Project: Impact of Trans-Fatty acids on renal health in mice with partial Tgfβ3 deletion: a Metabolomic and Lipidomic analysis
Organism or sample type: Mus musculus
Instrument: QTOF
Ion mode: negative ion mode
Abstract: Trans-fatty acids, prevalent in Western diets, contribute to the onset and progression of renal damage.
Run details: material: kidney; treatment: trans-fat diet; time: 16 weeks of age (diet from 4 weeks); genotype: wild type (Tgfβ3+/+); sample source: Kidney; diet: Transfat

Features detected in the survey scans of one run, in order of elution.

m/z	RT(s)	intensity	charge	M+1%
327.972	26	1.1e3	-	-
310.986	31	1.2e3	-	-
338.866	37	3.1e3	-	-
288.936	37	2.5e3	-	-
236.951	37	2.0e3	-	-
556.727	37	1.7e3	-	-
322.884	37	1.7e3	-	-
171.875	37	1.5e3	-	-
215.865	37	1.4e3	-	-
278.906	37	1.2e3	-	-
216.870	37	1.1e3	-	-
208.917	37	1.1e3	-	-
144.943	38	2.9e3	-	-
306.909	38	2.4e3	-	-
130.889	38	2.4e3	-	-
70.999	38	2.1e3	-	-
115.990	38	2.1e3	-	-
305.861	38	1.9e3	-	-
275.906	38	1.7e3	-	-
116.987	38	1.7e3	-	-
57.962	38	1.4e3	-	-
344.864	38	1.4e3	-	-
86.954	38	1.3e3	-	-
99.946	38	1.3e3	-	-
104.929	39	3.0e3	-	-
375.843	39	2.1e3	-	-
188.934	39	2.1e3	-	-
461.000	39	1.2e3	-	-
260.917	39	1.1e3	-	-
520.910	40	3.2e3	-	-
226.966	40	3.0e3	-	-
297.900	40	2.3e3	-	-
173.104	40	2.2e3	-	-
145.098	41	2.9e3	-	-
131.083	41	2.8e3	-	-
378.083	42	3.4e3	-	-
394.054	42	2.2e3	-	-
95.934	43	3.4e3	-	-
99.009	43	3.4e3	-	-
178.018	43	3.0e3	-	-
131.046	43	2.7e3	-	-
150.042	43	2.7e3	-	-
327.030	43	2.4e3	-	-
477.994	43	2.1e3	-	-
71.014	43	2.0e3	-	-
346.971	43	1.6e3	-	-
332.995	43	1.4e3	-	-
430.046	44	3.3e3	-	-
336.061	44	3.1e3	-	-
466.124	44	3.0e3	-	-
580.974	44	3.0e3	-	-
418.028	44	2.9e3	-	-
175.025	44	2.6e3	-	-
94.981	44	2.6e3	-	-
253.051	44	2.4e3	-	-
379.086	44	2.2e3	-	-
101.024	44	2.1e3	-	-
377.019	44	2.1e3	-	-
294.041	44	2.1e3	-	-
79.958	44	1.9e3	-	-
252.993	44	1.8e3	-	-
356.009	44	1.7e3	-	-
96.923	44	1.7e3	-	-
507.069	45	3.4e3	-	-
167.022	45	3.4e3	-	-
108.902	45	3.3e3	-	-
485.087	45	3.2e3	-	-
439.069	45	3.0e3	-	-
115.004	45	2.9e3	-	-
146.082	45	2.9e3	-	-
560.151	45	2.7e3	-	-
544.081	45	2.3e3	-	-
523.041	45	2.1e3	-	-
249.880	45	2.0e3	-	-
131.036	45	1.7e3	-	-
177.041	45	1.4e3	-	-
324.094	45	1.2e3	-	-
403.150	46	3.1e3	-	-
471.153	46	3.0e3	-	-
347.993	46	2.8e3	-	-
638.214	46	2.4e3	-	-
242.982	46	2.3e3	-	-
455.044	46	2.2e3	-	-
436.009	46	2.1e3	-	-
148.008	46	2.1e3	-	-
247.064	46	2.0e3	-	-
450.139	46	1.9e3	-	-
524.177	46	1.8e3	-	-
333.059	46	1.7e3	-	-
146.869	46	1.3e3	-	-
457.040	46	1.3e3	-	-
251.061	46	1.0e3	-	-
288.877	47	3.2e3	-	-
311.885	47	3.1e3	-	-
290.875	47	3.0e3	-	-
202.878	47	2.8e3	-	-
181.838	47	2.6e3	-	-
274.917	47	2.5e3	-	-
617.174	47	2.4e3	-	-
168.871	47	2.3e3	-	-
